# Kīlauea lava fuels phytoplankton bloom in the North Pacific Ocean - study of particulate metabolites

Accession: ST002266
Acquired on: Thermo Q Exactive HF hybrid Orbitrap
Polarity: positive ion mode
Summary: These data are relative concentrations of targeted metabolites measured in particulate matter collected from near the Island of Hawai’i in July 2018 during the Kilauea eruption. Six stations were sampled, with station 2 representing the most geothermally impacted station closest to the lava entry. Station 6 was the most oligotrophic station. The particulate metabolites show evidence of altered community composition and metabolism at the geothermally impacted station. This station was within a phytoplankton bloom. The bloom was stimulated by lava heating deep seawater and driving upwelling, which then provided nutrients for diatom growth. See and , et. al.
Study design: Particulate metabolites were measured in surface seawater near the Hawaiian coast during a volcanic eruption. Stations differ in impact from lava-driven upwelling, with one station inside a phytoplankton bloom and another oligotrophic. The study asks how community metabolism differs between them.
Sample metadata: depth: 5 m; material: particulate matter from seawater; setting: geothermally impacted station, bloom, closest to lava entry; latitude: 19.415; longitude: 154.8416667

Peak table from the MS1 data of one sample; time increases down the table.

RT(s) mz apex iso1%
384 513.365 1.2e5 29
384 431.278 6.0e4 -
384 423.296 1.0e5 53
384 434.834 7.6e4 50
385 111.021 5.1e5 -
385 356.756 1.8e5 -
385 188.563 1.9e5 -
386 94.546 1.3e5 -
386 95.050 4.4e5 -
386 102.042 5.4e4 -
386 496.181 4.1e4 -
386 222.600 5.6e4 -
387 188.563 2.2e5 -
387 111.522 5.1e4 -
387 500.307 1.2e5 27
387 291.195 4.1e4 -
388 327.217 5.7e4 -
388 218.157 2.6e5 -
388 156.991 2.2e5 -
388 711.502 8.2e4 40
388 599.402 5.8e4 -
388 300.204 5.6e4 -
388 111.021 5.0e5 -
388 356.254 3.7e5 11
388 438.296 1.5e5 23
388 398.799 9.9e4 40
389 201.131 1.1e5 -
389 197.020 5.1e4 -
389 102.028 7.4e4 -
389 304.248 4.2e4 -
389 348.257 6.3e4 39
390 405.807 1.7e5 63
390 468.244 7.4e4 -
390 102.041 6.3e4 -
390 95.050 3.8e5 -
390 412.304 2.6e5 46
390 201.150 1.4e5 -
390 240.139 5.7e4 -
390 473.200 5.6e4 -
391 188.563 1.9e5 -
391 153.127 5.9e4 -
391 440.312 7.6e5 24
391 171.138 5.0e4 -
391 202.143 5.3e4 -
392 95.050 3.9e5 -
392 111.021 5.3e5 -
392 405.789 8.2e4 52
392 202.180 6.9e4 -
393 188.563 1.8e5 -
393 341.244 6.8e4 -
393 95.050 4.2e5 -
393 597.386 1.7e5 41
393 299.197 7.4e4 -
394 349.179 3.9e5 15
394 224.164 1.4e5 -
394 371.161 6.3e4 -
394 668.816 5.9e4 59
394 428.153 5.4e4 -
394 340.190 2.5e5 11
394 388.786 9.1e4 60
394 552.412 7.4e4 -
394 276.710 5.9e4 -
394 111.522 5.3e4 -
395 382.244 5.4e5 17
395 387.199 4.3e5 22
395 365.217 1.4e5 22
395 410.275 8.0e4 -
395 347.206 6.5e4 -
395 102.041 6.0e4 -
395 398.799 5.3e4 -
395 209.201 5.0e4 -
395 117.028 4.4e4 -
396 544.333 1.3e5 31
396 155.991 1.2e5 -
397 599.402 3.2e5 35
397 300.205 2.9e5 24
397 621.384 5.8e4 -
397 319.178 4.1e4 -
398 412.305 4.2e4 -
398 111.021 5.1e5 -
398 214.986 4.3e4 -
398 578.301 4.2e4 -
398 332.736 5.8e4 -
399 265.123 4.7e4 -
399 479.838 5.8e4 -
399 468.847 5.3e5 58
399 487.820 5.2e4 -
400 188.563 1.8e5 -
400 388.786 6.3e4 61
400 197.020 5.2e4 -
400 94.546 1.9e5 -
400 222.600 5.6e4 -
400 111.538 5.3e4 -
400 280.158 4.2e4 -
401 111.522 5.0e4 -
401 170.469 4.1e4 -
401 200.165 4.6e4 -
401 349.739 7.3e4 -
402 156.991 2.1e5 -
402 411.126 2.0e5 20
